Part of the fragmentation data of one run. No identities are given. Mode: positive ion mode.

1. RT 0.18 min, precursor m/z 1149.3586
mz <- c(163.0579, 321.0804, 339.0913, 325.1114, 145.0476, 501.1407, 127.0361, 322.0846, 141.0156, 487.1672, 663.1968, 326.1149, 825.2501, 85.0264)
intensity <- c(999, 906, 566, 483, 402, 164, 144, 113, 94, 90, 66, 64, 63, 59)

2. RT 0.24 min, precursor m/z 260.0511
mz <- c(146.0902, 242.1116, 244.1177, 200.1005, 141.0640, 84.0801, 199.1004, 150.0373, 86.0583, 130.0838, 198.0598, 87.0414, 124.0214, 165.0641)
intensity <- c(999, 260, 204, 204, 201, 198, 197, 169, 162, 160, 138, 131, 128, 125)

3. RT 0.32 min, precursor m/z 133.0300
mz <- c(86.0950, 91.0530, 69.0684, 107.0482, 87.0981, 119.0372, 65.0382)
intensity <- c(999, 334, 295, 255, 71, 47, 43)

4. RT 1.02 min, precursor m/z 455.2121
mz <- c(223.0694, 195.0748, 116.0683, 322.1404, 294.1434, 224.0739, 196.0787, 348.1572, 136.0726)
intensity <- c(999, 767, 147, 99, 75, 66, 51, 47, 44)

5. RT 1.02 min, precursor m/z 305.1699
mz <- c(191.1026, 305.1672, 150.0632, 192.1026, 176.0894, 194.1042, 287.1603, 175.0796, 163.0645, 116.0668)
intensity <- c(999, 180, 146, 110, 95, 62, 57, 42, 42, 40)

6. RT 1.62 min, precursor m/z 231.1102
mz <- c(158.0938, 143.0716, 168.0782, 144.0785, 130.0631, 157.0860, 154.0638, 159.0978, 188.0678, 169.0819, 146.0574, 156.0779, 229.0862, 196.0733)
intensity <- c(999, 464, 330, 229, 176, 151, 73, 65, 65, 60, 60, 57, 55, 54)

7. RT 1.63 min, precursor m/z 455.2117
mz <- c(223.0685, 195.0747, 294.1427, 224.0727, 116.0698, 232.1477, 158.0908)
intensity <- c(999, 516, 145, 139, 126, 59, 54)

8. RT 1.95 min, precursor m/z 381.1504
mz <- c(234.1210, 260.0995, 235.1242, 86.0346, 313.2069)
intensity <- c(999, 211, 169, 52, 43)

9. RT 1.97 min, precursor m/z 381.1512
mz <- c(234.1216, 260.1010, 235.1275, 86.0355, 176.0685, 278.1109)
intensity <- c(999, 156, 146, 51, 48, 41)

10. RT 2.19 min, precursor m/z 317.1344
mz <- c(189.0866, 151.0706, 261.1078, 190.0884, 134.0450)
intensity <- c(999, 427, 141, 77, 49)

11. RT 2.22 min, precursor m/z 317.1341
mz <- c(189.0863, 151.0708, 261.1078, 190.0889, 207.0978, 134.0439)
intensity <- c(999, 497, 110, 87, 49, 47)

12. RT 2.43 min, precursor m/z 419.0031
mz <- c(221.0167, 238.9826, 419.0027, 189.0867, 240.9805, 129.1015, 201.0051, 223.0157, 118.0836, 86.0958, 191.1033, 299.1255, 136.0727, 85.0258)
intensity <- c(999, 847, 763, 591, 470, 241, 195, 193, 163, 144, 128, 119, 118, 113)

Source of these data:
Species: Homo sapiens
MS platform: maXis
Preparation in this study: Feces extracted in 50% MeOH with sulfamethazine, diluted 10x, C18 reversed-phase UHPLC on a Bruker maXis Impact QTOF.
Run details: extract: 50% methanol; method: C18 RP-UHPLC, Bruker maXis Impact; material: feces; clinical group: HIV infection with opioid and methamphetamine addiction; treatment: no buffer
Project: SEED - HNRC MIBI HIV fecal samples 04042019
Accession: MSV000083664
